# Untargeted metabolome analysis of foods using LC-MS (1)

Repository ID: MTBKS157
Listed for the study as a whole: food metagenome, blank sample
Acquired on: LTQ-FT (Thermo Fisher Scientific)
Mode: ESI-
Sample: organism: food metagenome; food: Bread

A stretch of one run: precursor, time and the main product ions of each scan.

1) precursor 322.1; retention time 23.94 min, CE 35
150.7/4 153.0/100 171.0/34 231.9/5 248.1/9 277.9/5 304.2/4

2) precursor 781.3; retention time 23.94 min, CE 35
371.2/25 383.4/41 651.6/100 720.6/60 722.8/16 744.9/13

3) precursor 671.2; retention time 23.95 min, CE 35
300.4/10 462.9/39 485.0/29 493.5/38 547.3/12 563.6/26 564.4/14 583.4/16 624.9/44 625.5/100 635.1/24 641.2/24 652.3/9 652.9/41

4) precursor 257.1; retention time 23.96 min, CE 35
214.1/100 225.1/5

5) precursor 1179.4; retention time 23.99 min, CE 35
823.5/100

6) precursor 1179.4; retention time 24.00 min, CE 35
610.3/3 1082.4/4 1132.6/24 1133.4/100

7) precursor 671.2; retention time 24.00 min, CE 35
328.7/4 485.5/7 562.3/7 605.3/6 623.2/5 625.2/100 640.6/4 641.3/5 650.1/11 652.9/32

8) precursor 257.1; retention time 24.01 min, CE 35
214.1/100

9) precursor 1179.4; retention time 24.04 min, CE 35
587.1/40 858.6/16 1133.5/100

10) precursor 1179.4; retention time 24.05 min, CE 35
1133.3/100

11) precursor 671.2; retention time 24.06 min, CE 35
508.5/3 565.6/4 580.6/4 625.2/100 626.4/5

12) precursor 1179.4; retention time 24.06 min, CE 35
937.8/57 1134.1/100 1135.3/29 1149.7/35
